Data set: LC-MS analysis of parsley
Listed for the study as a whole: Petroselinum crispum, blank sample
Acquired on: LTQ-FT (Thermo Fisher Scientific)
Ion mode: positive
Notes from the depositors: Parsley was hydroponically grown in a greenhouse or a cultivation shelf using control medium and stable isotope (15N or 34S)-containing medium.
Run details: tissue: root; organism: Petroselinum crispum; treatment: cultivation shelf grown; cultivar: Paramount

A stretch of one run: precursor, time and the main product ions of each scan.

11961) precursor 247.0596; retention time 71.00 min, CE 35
Intense: 232.008 | Faint: 217.073

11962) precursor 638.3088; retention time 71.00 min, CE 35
Intense: 403.289 | Faint: 218.061; 619.551; 620.441

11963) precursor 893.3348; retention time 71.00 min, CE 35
Intense: 549.536; 730.498; 740.168; 745.528; 810.164; 815.081; 845.057; 858.631; 874.542; 875.563 | Moderate: 455.258; 468.773; 514.572; 631.373; 711.022; 733.545; 762.931; 848.732

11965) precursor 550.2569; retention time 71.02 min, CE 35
Intense: 403.280 | Moderate: 421.179; 475.269 | Faint: 532.405

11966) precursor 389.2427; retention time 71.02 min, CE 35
Intense: 129.936; 158.984; 184.069 | Moderate: 141.981; 371.793; 372.405 | Faint: 114.073; 260.191

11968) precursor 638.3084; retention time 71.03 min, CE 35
Intense: 403.283 | Faint: 619.394; 620.485

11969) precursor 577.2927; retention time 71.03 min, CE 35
Intense: 256.091; 359.268; 448.365 | Moderate: 168.992; 177.167; 207.103; 209.065; 221.147; 235.072; 238.171; 249.128; 263.203; 296.197; 326.299; 385.179; 447.659; 559.421; 560.374

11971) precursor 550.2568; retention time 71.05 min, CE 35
Intense: 403.305 | Moderate: 421.200; 475.298; 532.325

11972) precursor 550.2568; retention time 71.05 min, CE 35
Intense: 403.294; 404.288 | Moderate: 421.085; 475.318; 476.335; 532.351 | Faint: 422.175; 533.349

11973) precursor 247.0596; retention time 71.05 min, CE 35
Intense: 232.026

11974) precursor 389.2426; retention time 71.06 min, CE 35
Intense: 129.971; 158.991; 183.998 | Moderate: 141.972; 160.022; 372.210; 373.288 | Faint: 114.025; 184.990; 260.242

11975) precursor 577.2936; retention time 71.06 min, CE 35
Intense: 256.076; 359.212; 448.290 | Moderate: 177.092; 207.111; 209.088; 223.075; 235.113; 237.986; 249.127; 277.135; 296.127; 324.191; 325.398; 385.181; 447.538; 559.391; 560.447

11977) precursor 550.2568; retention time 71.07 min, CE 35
Intense: 403.293 | Moderate: 421.188; 475.285; 532.350

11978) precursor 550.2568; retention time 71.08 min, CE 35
Intense: 403.305; 404.301 | Moderate: 421.128; 475.256; 532.364 | Faint: 476.270; 533.362

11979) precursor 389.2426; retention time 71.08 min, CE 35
Intense: 129.955; 159.008; 184.024 | Moderate: 141.986; 159.980; 184.997; 372.116; 373.265 | Faint: 113.960; 131.061

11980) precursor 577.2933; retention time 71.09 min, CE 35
Intense: 256.068; 359.304; 448.187 | Moderate: 169.095; 177.108; 191.044; 207.038; 209.087; 235.088; 238.150; 249.057; 263.087; 296.207; 325.274; 326.323; 385.204; 559.337; 560.310

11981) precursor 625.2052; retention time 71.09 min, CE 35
Intense: 299.191; 351.183; 404.323; 487.176; 488.145; 607.207; 608.347 | Moderate: 309.099; 310.972; 327.123; 352.081; 403.372; 405.388; 443.218; 489.313; 506.135; 589.299; 593.399

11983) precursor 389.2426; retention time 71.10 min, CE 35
Intense: 158.982; 184.016 | Moderate: 130.007; 141.985; 160.042; 372.096 | Faint: 113.972; 185.061; 373.215

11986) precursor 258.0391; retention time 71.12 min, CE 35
Intense: 239.133; 240.150 | Moderate: 76.961; 129.993; 143.130; 172.213; 173.006; 174.002; 188.203; 212.086; 214.166; 215.239; 216.179; 216.924; 221.103; 222.210; 229.207; 230.172

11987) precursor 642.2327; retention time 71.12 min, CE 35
Intense: 403.146; 405.482; 406.441; 512.875; 518.485; 521.182; 609.555; 623.311; 624.369 | Moderate: 251.197; 302.093; 410.388; 423.903; 494.530; 576.723; 578.212; 614.525; 618.276

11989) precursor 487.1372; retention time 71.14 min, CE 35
Intense: 469.355 | Moderate: 468.707 | Faint: 477.429

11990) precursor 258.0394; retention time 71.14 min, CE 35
Intense: 228.994; 230.220; 239.157; 240.142 | Moderate: 77.053; 143.130; 147.062; 156.852; 172.037; 173.082; 173.980; 187.131; 213.173; 215.112; 221.166; 237.169; 241.293; 251.163

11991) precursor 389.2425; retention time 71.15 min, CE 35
Intense: 158.997; 160.013; 221.077 | Moderate: 130.001; 131.032; 141.984; 143.065; 161.072; 184.026; 185.018; 186.096; 373.240; 374.290 | Faint: 113.999

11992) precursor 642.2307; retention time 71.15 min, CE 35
Intense: 405.270; 406.359; 623.377; 624.373 | Moderate: 263.022; 365.218; 398.187; 401.210; 407.425; 452.959; 495.374; 512.828; 518.227; 519.250; 539.323; 553.637; 600.345; 613.009

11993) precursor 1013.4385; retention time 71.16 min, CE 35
Intense: 566.255; 576.847; 607.351; 641.464; 684.301; 740.268; 747.793; 771.413; 811.527; 826.490; 865.423; 866.354; 883.691; 884.547; 951.824; 981.645; 994.731; 996.014

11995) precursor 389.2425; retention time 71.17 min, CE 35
Intense: 129.952; 159.002; 160.032; 221.132 | Moderate: 131.063; 141.980; 143.024; 161.052; 183.973; 185.054; 373.256; 374.231 | Faint: 113.980; 186.092

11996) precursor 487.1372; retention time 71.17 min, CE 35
Intense: 469.256

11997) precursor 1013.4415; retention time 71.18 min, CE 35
Intense: 883.304; 994.708; 995.669 | Moderate: 642.538; 808.222; 814.134; 826.263; 866.529; 875.620; 889.250; 894.111; 901.328; 920.115; 938.536; 950.548; 967.590; 968.239; 988.358

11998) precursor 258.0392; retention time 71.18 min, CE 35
Intense: 239.136; 240.154; 251.105 | Moderate: 114.904; 123.112; 129.117; 155.088; 173.081; 178.999; 201.114; 203.115; 210.019; 214.086; 216.124; 217.107; 221.122; 229.095; 230.056

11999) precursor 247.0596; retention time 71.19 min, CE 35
Intense: 232.024; 233.032

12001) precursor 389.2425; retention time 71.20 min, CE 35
Intense: 129.995; 158.982; 160.020 | Moderate: 131.049; 141.990; 143.017; 161.012; 183.979; 185.036; 186.039; 221.017; 373.170; 374.206 | Faint: 113.990; 132.073; 372.433

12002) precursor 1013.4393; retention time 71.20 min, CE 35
Intense: 642.720; 668.766; 771.779; 808.531; 809.441; 820.619; 847.620; 866.486; 883.350; 884.347; 910.014; 937.707; 968.281; 982.097; 985.162; 993.874; 994.600; 995.866

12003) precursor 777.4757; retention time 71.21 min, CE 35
Intense: 583.696; 630.271; 648.303; 733.589; 734.613; 759.464; 760.681 | Moderate: 447.300; 452.701; 548.715; 645.478; 653.972; 697.788; 712.749; 715.796; 732.725; 741.534; 749.584

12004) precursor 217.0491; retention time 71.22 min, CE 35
Intense: 188.999; 202.027 | Moderate: 160.992; 173.015

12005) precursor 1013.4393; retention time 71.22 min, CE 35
Intense: 350.861; 534.100; 691.404; 738.639; 770.105; 772.359; 799.920; 810.295; 818.850; 838.576; 859.842; 867.354; 884.640; 885.414; 938.345; 950.511; 988.353; 996.536

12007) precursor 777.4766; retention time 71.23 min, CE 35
Intense: 534.424; 615.850; 632.685; 733.808; 758.971; 759.914; 760.738 | Moderate: 436.319; 500.612; 596.654; 623.841; 639.181; 679.126; 715.437; 717.663; 722.291; 738.727; 741.151

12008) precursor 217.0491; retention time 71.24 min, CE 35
Intense: 189.022; 202.011 | Moderate: 161.033; 173.072

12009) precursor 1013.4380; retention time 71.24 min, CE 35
Intense: 462.306; 562.815; 607.593; 622.339; 669.645; 737.473; 772.556; 840.332; 867.090; 884.404; 885.340; 924.816; 959.639; 978.481; 980.347; 995.496; 996.528; 997.792

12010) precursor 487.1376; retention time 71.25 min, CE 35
Intense: 469.243

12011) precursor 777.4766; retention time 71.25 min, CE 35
Intense: 759.460; 760.602; 761.729 | Moderate: 426.192; 444.284; 478.246; 532.670; 534.737; 566.618; 608.359; 644.839; 646.798; 680.020; 699.173; 734.257; 737.319; 744.154; 746.316

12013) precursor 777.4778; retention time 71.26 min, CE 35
Intense: 759.526; 760.621 | Moderate: 389.098; 441.433; 465.306; 579.935; 596.672; 607.843; 630.649; 645.374; 678.581; 697.745; 733.692; 744.479; 745.708; 758.887; 762.753; 768.000

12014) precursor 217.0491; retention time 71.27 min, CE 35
Intense: 188.984; 202.018 | Moderate: 160.962; 173.011

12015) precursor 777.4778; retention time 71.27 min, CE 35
Intense: 734.541; 760.551; 761.534 | Moderate: 424.740; 520.412; 604.729; 619.812; 636.373; 639.248; 649.416; 657.382; 696.711; 710.907; 713.438; 718.479; 733.552; 735.585; 743.558

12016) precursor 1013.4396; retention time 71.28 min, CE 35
Intense: 551.728; 705.250; 744.825; 857.510; 939.304; 970.438; 996.193; 996.918 | Moderate: 419.412; 429.137; 608.875; 772.537; 823.522; 885.824; 938.609; 960.580; 967.526; 979.460

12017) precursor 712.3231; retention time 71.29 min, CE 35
Intense: 339.310; 387.356; 565.441 | Moderate: 341.305; 405.470; 462.328; 547.368; 583.434; 637.376; 693.996; 694.610 | Faint: 237.219; 274.215; 293.198; 308.218; 439.346

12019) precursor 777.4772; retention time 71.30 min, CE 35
Intense: 760.700; 761.780 | Moderate: 359.233; 482.416; 534.991; 562.301; 595.366; 602.513; 614.412; 633.898; 659.558; 695.720; 698.455; 703.530; 742.379; 743.238; 746.468; 750.162

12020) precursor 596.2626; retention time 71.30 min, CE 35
Intense: 564.349 | Moderate: 521.511 | Faint: 348.324; 520.815

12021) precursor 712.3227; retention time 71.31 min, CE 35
Intense: 339.272; 387.379; 565.451 | Moderate: 274.250; 308.012; 341.312; 405.356; 462.372; 547.435; 583.559; 637.363; 694.403 | Faint: 439.417; 480.219

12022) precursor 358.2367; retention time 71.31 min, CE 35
Intense: 208.082; 312.369; 314.303; 316.253; 340.293 | Moderate: 176.148; 180.046; 194.064; 215.245; 216.082; 218.128; 220.162; 232.182; 260.128; 270.252; 294.232; 296.267; 330.402

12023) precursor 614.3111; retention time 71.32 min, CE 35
Intense: 371.281; 372.242; 384.453; 397.064; 398.189; 438.880; 467.408; 470.509; 533.694; 554.850; 567.979; 578.190; 581.225; 582.313; 584.615; 595.388; 596.491; 599.379

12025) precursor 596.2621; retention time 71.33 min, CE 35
Intense: 564.353 | Moderate: 521.328 | Faint: 489.335

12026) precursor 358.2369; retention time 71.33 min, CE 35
Intense: 208.072; 312.266; 314.292; 316.296; 340.299 | Moderate: 176.021; 180.114; 194.026; 215.112; 218.090; 220.177; 232.212; 270.333; 272.280; 294.268; 296.283; 330.244; 339.219

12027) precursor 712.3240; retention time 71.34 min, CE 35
Intense: 339.191; 387.428; 565.353 | Moderate: 274.119; 308.147; 341.245; 405.477; 462.443; 547.422; 583.294; 637.434; 694.525 | Faint: 299.312

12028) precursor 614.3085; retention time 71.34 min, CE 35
Intense: 371.272; 498.463; 539.296; 577.845; 581.528; 582.435; 595.532; 596.448; 597.199 | Moderate: 263.227; 385.397; 430.224; 484.870; 505.482; 538.036; 550.339; 564.528; 569.236

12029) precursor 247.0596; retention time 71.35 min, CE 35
Intense: 232.040 | Moderate: 233.032

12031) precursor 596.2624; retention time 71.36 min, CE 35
Intense: 564.365 | Moderate: 521.421

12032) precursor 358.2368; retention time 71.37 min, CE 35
Intense: 312.284; 314.307; 316.259; 340.307 | Moderate: 179.995; 194.180; 208.167; 215.219; 218.110; 220.092; 232.048; 260.184; 270.310; 272.224; 294.210; 296.365; 298.248; 330.377

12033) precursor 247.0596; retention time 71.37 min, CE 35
Intense: 232.087 | Moderate: 233.032

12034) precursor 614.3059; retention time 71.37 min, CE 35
Intense: 581.197; 582.376; 595.455; 596.369 | Moderate: 275.276; 361.427; 397.962; 399.097; 483.579; 491.143; 493.335; 503.459; 553.374; 564.501; 570.206; 577.261; 583.483; 597.501

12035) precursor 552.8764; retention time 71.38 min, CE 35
Intense: 405.301 | Moderate: 403.324; 404.326; 406.383; 423.259; 477.400 | Faint: 422.441; 534.289
